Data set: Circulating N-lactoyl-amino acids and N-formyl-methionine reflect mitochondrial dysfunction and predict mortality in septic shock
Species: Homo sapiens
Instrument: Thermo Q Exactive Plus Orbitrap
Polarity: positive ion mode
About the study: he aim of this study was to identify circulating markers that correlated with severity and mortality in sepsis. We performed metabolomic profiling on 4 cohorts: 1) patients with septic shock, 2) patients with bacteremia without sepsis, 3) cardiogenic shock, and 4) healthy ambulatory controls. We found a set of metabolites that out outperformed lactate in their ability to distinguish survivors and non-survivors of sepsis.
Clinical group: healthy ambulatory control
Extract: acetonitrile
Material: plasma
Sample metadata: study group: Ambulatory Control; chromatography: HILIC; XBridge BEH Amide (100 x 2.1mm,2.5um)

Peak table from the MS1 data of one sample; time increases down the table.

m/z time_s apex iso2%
403.010 320 2.2e5 -
549.056 320 1.6e5 -
175.144 320 1.2e5 -
344.207 320 1.1e5 -
218.081 320 8.7e4 -
254.026 320 8.0e4 -
507.066 320 6.6e4 -
571.038 320 6.3e4 -
256.118 320 5.7e4 -
126.066 320 4.0e4 -
119.073 321 1.0e6 -
117.066 321 9.7e5 -
114.092 321 7.4e5 -
268.052 321 7.2e5 -
293.063 321 6.1e5 -
159.077 321 5.6e5 -
146.081 321 5.2e5 -
93.065 321 5.2e5 -
131.082 321 3.8e5 -
75.055 321 2.6e5 -
249.037 321 1.8e5 -
104.992 321 1.1e5 -
76.076 321 6.9e4 -
88.022 321 4.0e4 -
166.086 322 6.9e5 -
160.097 322 6.3e5 -
194.118 322 5.7e5 -
143.082 322 5.3e5 -
375.098 322 2.0e5 -
227.045 322 1.7e5 -
184.091 322 1.7e5 -
224.043 322 1.4e5 -
78.956 323 2.6e5 -
476.744 323 2.5e5 -
414.743 323 2.2e5 -
321.018 324 5.9e5 -
120.966 324 4.9e5 -
198.053 324 3.0e5 -
244.947 324 2.5e5 -
314.845 324 1.4e5 -
158.040 324 1.1e5 -
219.947 324 9.4e4 -
256.982 326 6.9e5 -
176.867 326 5.8e5 -
263.003 326 5.6e5 -
166.951 326 3.7e5 -
136.888 326 3.3e5 -
176.882 326 3.1e5 -
534.805 326 2.7e5 -
232.074 326 2.0e5 -
176.864 326 2.0e5 -
276.908 326 1.2e5 -
634.761 326 1.2e5 -
334.815 326 9.7e4 -
193.998 326 9.7e4 -
279.110 326 9.1e4 -
94.925 326 7.7e4 -
112.896 327 6.4e5 -
766.713 327 5.1e5 -
274.910 327 4.5e5 -
474.784 327 4.5e5 -
294.880 327 4.5e5 -
686.728 327 4.2e5 -
570.762 327 4.1e5 -
785.702 327 3.6e5 -
356.855 327 3.4e5 -
706.694 327 3.1e5 -
866.688 327 2.9e5 -
588.751 327 2.9e5 -
98.926 327 2.5e5 -
572.761 327 2.5e5 -
454.832 327 2.3e5 -
114.893 327 2.2e5 -
670.716 327 2.1e5 -
416.855 327 1.8e5 -
590.744 327 1.8e5 -
650.786 327 1.7e5 -
534.786 327 1.5e5 -
124.923 327 1.5e5 -
182.058 327 1.4e5 -
552.809 327 1.4e5 -
640.718 327 1.1e5 -
281.090 327 9.5e4 -
180.877 327 9.2e4 -
212.956 327 8.9e4 -
672.695 327 8.8e4 -
265.000 327 7.8e4 -
414.897 328 1.0e6 -
318.879 328 9.6e5 -
472.785 328 9.6e5 -
122.925 328 9.4e5 -
960.692 328 8.2e5 78
584.815 328 8.2e5 -
630.782 328 8.1e5 58
194.905 328 7.1e5 -
388.861 328 6.7e5 -
716.748 328 6.2e5 -
220.902 328 6.0e5 -
512.874 328 5.4e5 -
532.806 328 5.0e5 -
428.795 328 5.0e5 -
736.714 328 4.9e5 -
668.736 328 4.8e5 99
376.806 328 4.7e5 -
610.851 328 4.7e5 -
617.771 328 4.7e5 -
586.812 328 4.4e5 -
922.755 328 4.3e5 -
121.923 328 4.3e5 -
920.756 328 4.3e5 -
768.714 328 4.2e5 -
804.671 328 4.2e5 -
432.851 328 4.1e5 -
638.739 328 4.0e5 -
214.084 328 4.0e5 -
618.771 328 4.0e5 -
608.718 328 3.3e5 -
834.691 328 3.3e5 -
835.688 328 3.2e5 -
902.651 328 3.1e5 -
474.803 328 3.0e5 -
670.758 328 3.0e5 -
637.739 328 2.8e5 -
390.858 328 2.8e5 -
514.833 328 2.6e5 -
708.693 328 2.6e5 -
169.961 328 2.6e5 -
416.895 328 2.5e5 -
883.679 328 2.5e5 -
624.749 328 2.5e5 -
826.777 328 2.5e5 -
94.933 328 2.4e5 -
94.926 328 2.3e5 -
815.720 328 2.3e5 -
813.726 328 2.2e5 -
589.748 328 2.1e5 -
514.872 328 2.1e5 -
964.684 328 2.1e5 -
315.879 328 2.0e5 -
572.780 328 1.9e5 -
526.772 328 1.9e5 -
434.830 328 1.8e5 -
136.071 328 1.8e5 -
612.850 328 1.8e5 -
83.222 328 1.8e5 -
632.802 328 1.7e5 -
833.692 328 1.6e5 -
516.832 328 1.5e5 -
612.809 328 1.5e5 -
722.725 328 1.4e5 -
490.834 328 1.3e5 -
310.847 328 1.0e5 -
77.927 329 6.1e5 -
376.825 329 5.3e5 -
715.749 329 5.2e5 -
84.911 329 4.5e5 -
728.800 329 4.5e5 -
695.783 329 3.3e5 -
320.877 329 3.0e5 -
109.917 329 2.6e5 -
236.903 329 2.5e5 -
86.909 329 2.1e5 -
610.716 329 2.0e5 -
534.824 329 1.7e5 -
728.758 329 1.6e5 -
647.791 329 1.4e5 -
182.888 329 1.3e5 -
222.900 329 1.2e5 -
79.925 329 1.1e5 -
355.012 329 1.0e5 -
333.098 329 8.9e4 -
392.968 329 8.5e4 -
136.947 330 9.7e5 -
176.868 330 6.3e5 -
136.931 330 5.7e5 -
234.933 330 3.6e5 -
207.978 330 3.0e5 -
176.886 330 2.3e5 -
430.901 330 1.2e5 -
276.868 330 1.2e5 -
121.916 330 1.2e5 -
96.934 330 8.5e4 -
494.944 331 9.4e5 -
589.911 331 9.1e5 -
319.910 331 8.3e5 -
692.898 331 7.8e5 -
398.965 331 7.5e5 -
324.918 331 7.3e5 -
502.843 331 7.3e5 -
306.889 331 7.1e5 -
300.989 331 6.9e5 -
491.934 331 6.4e5 -
756.839 331 6.4e5 -
366.911 331 6.2e5 -
132.066 331 6.2e5 -
406.864 331 5.7e5 -
221.933 331 5.6e5 -
395.955 331 5.5e5 -
657.852 331 5.4e5 -
698.796 331 5.3e5 -
178.880 331 5.0e5 -
401.856 331 5.0e5 -
559.873 331 4.8e5 -
136.994 331 4.5e5 -
796.774 331 4.4e5 -
562.863 331 4.4e5 -
600.819 331 4.3e5 -
594.920 331 4.2e5 -
461.896 331 4.0e5 -
368.926 331 3.9e5 -
464.887 331 3.9e5 -
420.897 331 3.9e5 -
758.839 331 3.9e5 -
753.828 331 3.3e5 -
504.841 331 2.8e5 -
854.815 331 2.4e5 -
321.908 331 2.4e5 -
499.832 331 2.3e5 -
564.881 331 2.3e5 -
504.822 331 2.3e5 -
303.879 331 2.1e5 -
896.747 331 2.1e5 -
564.862 331 2.0e5 -
368.908 331 2.0e5 -
856.813 331 2.0e5 -
466.904 331 1.7e5 -
616.850 331 1.7e5 -
634.784 331 1.5e5 -
793.761 331 1.3e5 -
597.808 331 1.2e5 -
123.920 331 1.1e5 -
136.933 333 7.1e5 -
518.874 333 4.5e5 -
92.062 333 3.9e5 -
226.941 333 3.3e5 -
332.911 333 2.9e5 -
79.990 333 2.8e5 -
348.957 333 2.5e5 -
362.855 333 2.3e5 -
293.885 333 2.1e5 -
406.845 333 2.1e5 -
662.817 333 1.8e5 -
180.878 333 1.5e5 -
136.954 333 1.4e5 -
234.795 333 1.2e5 -
136.966 333 1.1e5 -
564.843 333 1.0e5 -
193.910 333 9.4e4 -
177.879 334 9.4e5 -
213.006 334 8.1e5 -
343.981 334 7.1e5 -
307.964 334 6.3e5 -
338.002 334 5.8e5 -
245.944 334 4.2e5 -
136.886 334 3.6e5 -
599.896 334 3.0e5 -
434.849 334 1.7e5 -
176.796 334 1.1e5 -
136.834 334 1.0e5 -
403.942 335 1.0e6 -
176.884 335 5.8e5 -
155.041 335 4.8e5 -
336.853 335 3.5e5 -
510.741 335 2.2e5 -
179.877 335 2.0e5 -
176.954 335 1.4e5 -
351.099 335 1.1e5 -
574.740 335 9.2e4 -
412.764 336 4.3e5 -
136.923 336 3.4e5 -
632.760 336 3.0e5 -
768.694 336 2.3e5 -
140.918 336 2.3e5 -
227.949 336 1.6e5 -
572.741 336 1.5e5 -
338.851 336 1.1e5 -
132.102 336 1.0e5 -
416.741 336 7.8e4 -
118.061 337 1.0e6 -
232.842 337 9.6e5 -
309.100 337 6.2e5 -
210.122 337 5.3e5 -
474.765 337 2.7e5 -
370.754 337 1.9e5 -
476.763 337 1.8e5 -
414.762 337 1.7e5 -
438.788 337 9.7e4 -
276.832 338 8.3e5 -
376.788 338 6.0e5 -
178.951 338 6.0e5 -
142.993 338 5.5e5 -
141.998 338 4.6e5 -
316.785 338 3.7e5 -
476.744 338 3.6e5 -
213.063 338 2.8e5 -
234.840 338 2.4e5 -
378.786 338 2.3e5 -
414.744 338 2.2e5 -
205.085 338 1.9e5 -
171.092 338 1.8e5 -
362.177 338 1.5e5 -
478.743 338 1.4e5 -
251.019 338 1.2e5 -
151.144 340 8.3e5 -
233.933 340 4.6e5 -
175.108 340 4.6e5 -
246.237 340 3.5e5 -
197.975 340 2.8e5 -
338.832 340 1.3e5 -
74.060 341 7.5e5 -
170.093 341 5.3e5 -
102.091 341 5.0e5 -
111.148 341 4.0e5 -
100.076 341 7.9e4 -
83.060 342 3.7e5 -
137.984 343 7.8e5 -
125.021 343 7.4e5 -
98.058 343 6.6e5 -
339.038 343 4.7e5 -
78.046 344 8.8e5 -
76.039 344 6.9e5 -
156.042 344 4.6e5 -
439.160 344 3.1e5 -
599.938 344 2.9e5 -
473.983 345 1.0e6 -
391.980 345 1.0e6 -
694.024 345 9.7e5 -
553.980 345 8.9e5 -
657.979 345 8.7e5 -
301.035 345 8.5e5 -
576.499 345 8.1e5 -
471.977 345 8.1e5 -
778.034 345 7.8e5 -
301.990 345 7.5e5 -
535.497 345 6.9e5 -
776.990 345 6.9e5 -
635.983 345 6.9e5 -
587.958 345 6.8e5 -
368.973 345 6.1e5 -
547.477 345 6.1e5 -
800.950 345 5.7e5 -
299.984 345 5.6e5 -
717.985 345 5.5e5 -
617.501 345 5.3e5 -
298.025 345 5.1e5 -
658.502 345 4.5e5 -
719.991 345 4.4e5 -
858.992 345 4.4e5 -
821.985 345 2.6e5 -
410.038 345 2.1e5 -
135.003 345 1.8e5 -
555.986 347 9.1e5 -
336.986 347 8.8e5 -
350.984 347 8.3e5 -
534.493 347 8.1e5 -
534.975 347 8.1e5 -
147.022 347 7.4e5 -
486.488 347 7.1e5 -
637.989 347 6.7e5 -
500.992 347 6.4e5 -
575.494 347 6.0e5 -
751.962 347 5.4e5 -
588.479 347 4.8e5 -
582.995 347 3.9e5 -
187.082 347 3.8e5 -
882.953 347 3.1e5 -
87.749 347 2.7e5 -
804.942 347 2.3e5 -
773.499 348 9.4e5 -
228.022 348 8.7e5 -
826.481 348 7.9e5 -
628.958 348 7.9e5 -
90.977 348 7.5e5 -
104.981 348 7.1e5 -
960.965 348 6.5e5 -
710.961 348 6.3e5 -
351.019 348 5.9e5 -
669.959 348 5.3e5 -
517.990 348 4.8e5 -
722.942 348 4.3e5 -
786.984 348 3.6e5 -
87.218 348 3.2e5 -
670.484 348 3.2e5 -
517.935 348 3.1e5 -
884.521 348 3.1e5 -
886.947 348 2.7e5 -
72.220 348 1.8e5 -
937.004 349 9.8e5 -
105.029 349 8.9e5 -
867.482 349 8.9e5 -
418.989 349 7.7e5 -
433.035 349 7.4e5 -
616.978 349 7.2e5 -
269.148 349 6.8e5 -
84.556 349 6.3e5 -
679.515 349 6.0e5 -
105.005 349 5.8e5 -
792.964 349 5.5e5 -
78.107 349 5.4e5 -
739.983 349 4.7e5 -
